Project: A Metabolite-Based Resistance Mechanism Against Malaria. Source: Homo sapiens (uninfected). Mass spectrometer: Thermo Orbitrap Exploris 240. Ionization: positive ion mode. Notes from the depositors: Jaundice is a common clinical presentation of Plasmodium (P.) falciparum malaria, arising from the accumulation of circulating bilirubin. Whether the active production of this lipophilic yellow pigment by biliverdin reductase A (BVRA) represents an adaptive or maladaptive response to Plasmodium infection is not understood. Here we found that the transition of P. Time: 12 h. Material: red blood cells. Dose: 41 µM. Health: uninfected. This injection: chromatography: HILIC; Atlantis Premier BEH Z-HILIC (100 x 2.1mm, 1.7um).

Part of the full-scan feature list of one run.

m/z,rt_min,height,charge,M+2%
887.822,15.87,1.7e5,-,-
98.974,15.87,1.7e5,-,-
836.277,15.87,1.6e5,-,-
667.073,15.87,1.4e5,-,-
757.902,15.87,1.3e5,-,-
757.552,15.88,6.6e5,-,-
857.469,15.88,5.3e5,-,-
841.834,15.88,5.3e5,-,-
759.452,15.88,4.3e5,-,-
759.202,15.88,4.2e5,-,-
857.168,15.88,3.2e5,-,-
891.469,15.88,2.4e5,-,-
837.220,15.88,2.4e5,-,-
793.946,15.88,2.3e5,-,-
846.720,15.88,2.2e5,-,-
857.870,15.88,2.2e5,-,-
802.260,15.88,2.2e5,-,-
813.163,15.88,1.9e5,-,-
796.527,15.88,1.9e5,-,-
893.353,15.90,5.0e5,1,-
857.268,15.90,4.2e5,-,-
800.102,15.90,3.7e5,-,-
885.410,15.90,3.1e5,-,-
843.275,15.90,2.8e5,-,-
800.261,15.90,2.5e5,-,-
888.939,15.90,2.3e5,-,-
890.234,15.90,2.2e5,-,-
799.683,15.90,2.1e5,-,-
723.336,15.90,1.9e5,-,-
758.252,15.90,1.7e5,-,-
98.981,15.90,1.6e5,-,-
886.586,15.90,1.5e5,-,-
793.314,15.90,1.4e5,-,-
842.555,15.91,3.9e5,-,-
840.110,15.91,3.4e5,3,-
170.117,15.91,2.6e5,-,-
793.736,15.91,1.7e5,-,-
886.467,15.91,1.7e5,-,-
886.647,15.91,1.6e5,-,-
892.411,15.91,1.6e5,-,-
846.442,15.91,1.5e5,-,-
795.577,15.91,1.5e5,-,-
799.997,15.93,3.9e5,-,-
838.053,15.93,3.3e5,-,-
892.352,15.93,2.5e5,-,-
794.051,15.93,2.5e5,-,-
797.685,15.93,2.5e5,-,-
847.108,15.93,2.1e5,-,-
798.528,15.93,1.9e5,-,-
758.301,15.93,1.8e5,-,-
802.524,15.93,1.7e5,-,-
889.822,15.94,5.6e5,-,-
840.332,15.94,5.2e5,-,-
796.105,15.94,3.3e5,-,-
838.666,15.94,3.0e5,2,-
892.939,15.94,2.9e5,-,-
805.635,15.94,2.9e5,-,-
890.176,15.94,2.5e5,-,-
840.054,15.94,2.4e5,-,-
794.630,15.94,2.3e5,-,-
798.946,15.94,2.0e5,-,-
802.368,15.94,1.9e5,-,-
813.057,15.94,1.8e5,-,-
844.887,15.94,1.7e5,-,-
847.163,15.94,1.6e5,-,-
840.944,15.96,5.3e5,-,-
757.001,15.96,4.6e5,-,-
759.251,15.96,4.1e5,-,-
779.609,15.96,3.5e5,-,-
888.115,15.96,3.4e5,-,-
797.842,15.96,3.1e5,-,-
838.609,15.96,3.1e5,3,-
888.291,15.96,3.0e5,-,-
794.946,15.96,3.0e5,-,-
805.741,15.96,2.7e5,-,-
886.409,15.96,2.0e5,-,-
805.424,15.96,1.8e5,-,-
756.450,15.96,1.8e5,-,-
88.574,15.96,1.7e5,-,-
888.703,15.96,1.6e5,-,-
836.998,15.96,1.4e5,-,-
836.441,15.96,1.4e5,-,-
131.118,15.96,1.2e5,-,-
759.402,15.98,4.6e5,-,-
837.997,15.98,4.0e5,-,-
858.282,15.98,3.0e5,-,-
857.769,15.98,2.6e5,-,-
793.103,15.98,2.1e5,-,-
837.108,15.98,2.0e5,-,-
798.999,15.98,1.9e5,-,-
858.394,15.98,1.9e5,-,-
794.526,15.98,1.9e5,-,-
893.761,15.99,2.7e5,-,-
795.526,15.99,2.3e5,-,-
759.652,15.99,1.9e5,-,-
887.643,15.99,1.5e5,-,-
889.176,15.99,1.4e5,-,-
890.117,16.01,3.0e5,-,-
794.208,16.01,1.8e5,-,-
889.763,16.02,5.0e5,-,-
840.221,16.02,4.3e5,-,-
839.610,16.02,2.7e5,-,-
896.288,16.02,2.4e5,-,-
838.387,16.02,2.3e5,-,-
795.684,16.02,2.2e5,-,-
805.689,16.02,2.2e5,-,-
765.304,16.02,2.0e5,-,-
813.321,16.02,1.4e5,-,-
757.051,16.04,5.7e5,-,-
846.608,16.04,1.9e5,-,-
837.441,16.04,1.9e5,-,-
795.947,16.04,1.8e5,-,-
847.053,16.05,2.5e5,-,-
845.273,16.05,1.5e5,-,-
793.840,16.05,1.5e5,-,-
802.049,16.05,1.3e5,-,-
688.548,16.05,1.1e5,-,-
167.154,16.05,1.0e5,-,-
765.503,16.05,1.0e5,-,-
303.883,16.07,4.5e5,-,-
893.701,16.07,2.6e5,-,-
158.961,16.07,2.1e5,-,-
850.225,16.08,4.2e5,-,-
838.219,16.08,3.4e5,-,-
802.261,16.08,3.0e5,-,-
795.104,16.08,1.9e5,-,-
844.830,16.08,1.8e5,-,-
845.109,16.08,1.4e5,-,-
793.000,16.08,1.4e5,-,-
797.528,16.11,4.2e5,-,-
799.945,16.11,3.0e5,-,-
837.053,16.11,1.7e5,-,-
889.468,16.11,1.2e5,-,-
839.722,16.13,2.9e5,-,-
813.162,16.13,1.9e5,-,-
839.887,16.13,1.7e5,-,-
843.055,16.13,1.6e5,-,-
759.552,16.15,4.4e5,-,-
896.464,16.15,2.9e5,-,-
797.790,16.15,2.5e5,-,-
886.585,16.15,1.9e5,-,-
797.685,16.15,1.6e5,-,-
858.059,16.15,1.5e5,-,-
847.107,16.15,1.5e5,-,-
842.166,16.16,5.6e5,1,-
844.218,16.16,3.4e5,-,-
896.526,16.16,2.0e5,-,-
796.527,16.16,2.0e5,-,-
888.527,16.16,1.5e5,-,-
850.664,16.16,1.0e5,-,-
800.155,16.18,4.2e5,-,-
844.607,16.18,3.9e5,-,-
723.191,16.18,3.0e5,-,-
844.942,16.18,1.6e5,-,-
850.059,16.18,1.5e5,2,-
893.056,16.19,4.7e5,-,-
802.366,16.19,2.4e5,-,-
802.419,16.19,2.1e5,-,-
837.164,16.19,2.0e5,-,-
800.524,16.19,1.8e5,-,-
799.787,16.21,2.6e5,-,-
888.880,16.21,2.3e5,-,-
846.997,16.21,2.2e5,-,-
795.052,16.21,1.9e5,-,-
896.819,16.21,1.8e5,-,-
760.148,16.21,1.5e5,-,-
798.790,16.21,1.3e5,-,-
792.364,16.21,1.3e5,-,-
800.735,16.21,1.2e5,-,-
848.163,16.21,1.1e5,-,-
895.466,16.21,1.1e5,-,-
896.111,16.21,1.1e5,-,-
757.552,16.22,6.0e5,-,-
844.330,16.22,4.0e5,-,-
794.578,16.22,2.8e5,-,-
887.349,16.22,2.5e5,-,-
888.410,16.22,2.1e5,-,-
896.939,16.22,1.8e5,-,-
896.763,16.22,1.7e5,-,-
889.116,16.22,1.3e5,-,-
759.848,16.22,1.3e5,2,-
759.100,16.22,1.3e5,-,-
90.091,16.22,8.6e4,-,-
836.330,16.22,8.3e4,-,-
838.110,16.24,4.1e5,-,-
838.943,16.24,4.1e5,1,-
893.819,16.24,3.2e5,-,-
799.891,16.24,3.1e5,-,-
850.170,16.24,2.4e5,-,-
798.685,16.24,2.3e5,-,-
888.467,16.24,1.4e5,-,-
838.832,16.25,4.9e5,1,34
844.385,16.25,4.1e5,-,-
889.646,16.25,4.0e5,-,-
846.774,16.25,3.3e5,-,-
891.765,16.25,2.6e5,-,-
802.207,16.25,2.1e5,-,-
800.630,16.25,1.7e5,-,-
846.607,16.25,1.3e5,2,-
845.550,16.25,1.2e5,-,-
886.821,16.25,9.5e4,-,-
842.333,16.27,4.1e5,-,-
896.584,16.27,2.7e5,-,-
894.410,16.27,2.7e5,-,-
793.209,16.27,2.3e5,-,-
758.251,16.27,2.3e5,-,-
795.894,16.27,2.3e5,-,-
794.525,16.27,1.9e5,-,-
892.820,16.27,1.3e5,-,-
843.110,16.27,1.3e5,-,-
886.291,16.27,1.1e5,-,-
844.274,16.28,4.0e5,-,-
844.496,16.28,3.7e5,-,-
794.948,16.28,3.1e5,1,-
795.000,16.28,2.6e5,-,-
858.505,16.28,1.8e5,-,-
758.552,16.28,1.7e5,-,-
803.366,16.28,1.4e5,-,-
98.968,16.28,1.0e5,-,-
721.479,16.30,4.1e5,-,-
805.583,16.30,4.1e5,-,-
800.102,16.30,3.6e5,-,-
888.175,16.30,3.1e5,-,-
839.777,16.30,2.4e5,-,-
756.450,16.30,2.0e5,-,-
845.383,16.30,1.8e5,-,-
837.497,16.30,1.3e5,-,-
755.200,16.30,1.2e5,-,-
794.895,16.31,2.9e5,-,-
839.164,16.31,2.3e5,-,-
839.332,16.31,2.1e5,-,-
893.643,16.31,2.0e5,-,-
795.314,16.31,1.7e5,-,-
895.229,16.31,1.0e5,-,-
850.392,16.33,2.9e5,-,-
797.633,16.33,2.3e5,-,-
721.526,16.33,2.3e5,-,-
896.702,16.33,2.2e5,-,-
756.299,16.33,2.1e5,-,-
795.630,16.33,1.9e5,-,-
838.386,16.33,1.8e5,-,-
845.606,16.33,1.8e5,-,-
846.719,16.34,3.3e5,-,-
888.234,16.34,2.9e5,-,-
841.945,16.34,2.7e5,-,-
839.220,16.34,2.6e5,-,-
794.157,16.34,1.9e5,-,-
759.947,16.34,1.8e5,-,-
837.829,16.34,1.6e5,-,-
758.001,16.34,1.5e5,-,-
848.722,16.34,1.1e5,-,-
839.667,16.36,2.8e5,-,-
796.632,16.36,2.0e5,-,-
760.148,16.36,1.8e5,-,-
723.383,16.36,1.6e5,-,-
889.881,16.38,6.0e5,-,-
843.834,16.38,4.8e5,-,-
794.789,16.38,3.3e5,-,-
887.348,16.38,2.6e5,-,-
800.367,16.38,2.5e5,-,-
887.173,16.38,2.1e5,-,-
793.893,16.38,1.5e5,-,-
839.885,16.38,1.2e5,-,-
798.000,16.39,5.1e5,-,-
759.402,16.39,4.7e5,-,-
796.369,16.39,4.2e5,-,-
890.352,16.39,3.8e5,-,-
794.841,16.39,3.6e5,1,-
796.053,16.39,3.3e5,-,-
842.889,16.39,2.8e5,-,-
896.407,16.39,2.8e5,-,-
800.420,16.39,2.5e5,-,-
794.104,16.39,2.4e5,-,-
760.099,16.39,2.3e5,-,-
839.276,16.39,2.0e5,-,-
847.273,16.39,1.6e5,-,-
794.367,16.39,1.2e5,-,-
799.317,16.41,6.7e5,-,-
844.551,16.41,4.5e5,-,-
723.287,16.41,3.0e5,-,-
842.999,16.41,2.3e5,-,-
805.794,16.41,2.2e5,-,-
838.554,16.41,2.2e5,-,-
839.443,16.41,2.1e5,-,-
850.614,16.41,1.8e5,-,-
93.457,16.41,1.0e5,-,-
128.070,16.41,9.5e4,-,-
760.050,16.41,9.4e4,-,-
842.055,16.42,3.8e5,-,-
796.001,16.42,2.3e5,-,-
795.421,16.42,2.2e5,-,-
843.166,16.42,1.5e5,-,-
793.000,16.42,1.3e5,-,-
88.550,16.42,1.1e5,-,-
796.422,16.44,5.3e5,-,-
888.115,16.44,3.2e5,-,-
721.097,16.44,2.8e5,-,-
839.834,16.44,2.3e5,-,-
813.216,16.44,2.2e5,-,-
797.685,16.44,2.1e5,-,-
88.562,16.44,1.8e5,-,-
837.276,16.44,1.2e5,-,-
846.664,16.45,3.1e5,-,-
838.720,16.45,2.7e5,3,-
798.947,16.45,2.2e5,-,-
758.700,16.45,1.7e5,-,-
888.527,16.45,1.4e5,-,-
793.156,16.45,1.3e5,-,-
857.069,16.45,1.1e5,-,-
840.388,16.47,6.5e5,-,-
838.887,16.47,5.4e5,-,-
893.116,16.47,4.8e5,-,-
846.831,16.47,4.3e5,-,-
844.719,16.47,3.5e5,-,-
805.689,16.47,2.5e5,-,-
794.577,16.47,2.4e5,-,-
891.471,16.47,2.3e5,-,-
843.056,16.47,1.9e5,-,-
845.662,16.47,1.7e5,-,-
845.053,16.47,1.6e5,-,-
890.000,16.48,5.3e5,-,-
843.388,16.48,4.9e5,-,-
756.500,16.48,4.3e5,-,-
837.942,16.48,4.1e5,-,-
857.168,16.48,3.6e5,1,-
779.609,16.48,3.4e5,-,-
894.171,16.48,3.3e5,-,-
758.500,16.48,3.0e5,-,-
813.057,16.48,2.9e5,-,-
723.336,16.48,2.6e5,-,-
93.482,16.48,2.6e5,-,-
894.467,16.48,2.5e5,-,-
756.399,16.48,2.3e5,-,-
796.684,16.48,2.3e5,-,-
88.568,16.48,2.1e5,-,-
798.738,16.48,1.9e5,-,-
886.587,16.48,1.8e5,-,-
714.558,16.48,1.2e5,-,-
839.610,16.50,3.5e5,-,-
797.948,16.50,3.4e5,-,-
891.295,16.50,3.1e5,-,-
794.683,16.50,2.9e5,-,-
688.548,16.50,2.2e5,-,-
721.574,16.50,2.2e5,-,-
795.472,16.50,2.1e5,-,-
754.448,16.50,1.4e5,-,-
837.443,16.50,1.3e5,-,-
779.973,16.50,1.2e5,-,-
800.050,16.51,3.8e5,-,-
799.684,16.51,3.0e5,-,-
894.291,16.51,2.9e5,-,-
796.474,16.51,2.7e5,-,-
843.332,16.51,2.6e5,-,-
894.407,16.51,2.6e5,-,-
838.164,16.51,2.4e5,-,-
896.878,16.51,2.0e5,-,-
846.996,16.51,2.0e5,-,-
888.999,16.51,2.0e5,-,-
756.650,16.51,1.8e5,-,-
754.348,16.51,1.7e5,-,-
88.556,16.51,1.6e5,-,-
890.236,16.51,1.4e5,-,-
759.301,16.53,4.8e5,-,-
721.145,16.53,4.2e5,-,-
891.353,16.53,3.3e5,-,-
896.585,16.53,2.9e5,-,-
759.100,16.53,2.7e5,-,-
896.643,16.53,2.6e5,-,-
847.050,16.53,2.3e5,-,-
887.939,16.53,2.3e5,-,-
840.055,16.53,2.1e5,-,-
800.578,16.53,2.1e5,-,-
802.207,16.53,1.9e5,-,-
268.104,16.53,1.6e5,-,-
886.349,16.53,1.1e5,-,-
714.892,16.53,9.6e4,-,-
757.652,16.54,6.2e5,1,-
842.055,16.54,4.3e5,-,-
794.736,16.54,4.2e5,-,-
797.737,16.54,2.3e5,-,-
800.525,16.54,2.2e5,-,-
779.336,16.54,2.1e5,-,-
837.110,16.54,2.0e5,-,-
845.606,16.54,1.6e5,-,-
837.222,16.54,1.6e5,-,-
885.579,16.54,1.4e5,-,-
88.580,16.54,1.3e5,-,-
796.210,16.56,5.6e5,-,-
842.277,16.56,5.2e5,-,-
796.316,16.56,4.5e5,-,-
758.051,16.56,2.7e5,-,-
896.524,16.56,2.4e5,-,-
858.450,16.56,2.3e5,-,-
891.411,16.56,2.3e5,-,-
887.467,16.56,2.2e5,-,-
890.292,16.56,2.2e5,-,-
688.502,16.56,2.0e5,-,-
813.269,16.56,1.9e5,-,-
889.467,16.56,1.8e5,-,-
756.700,16.56,1.7e5,-,-
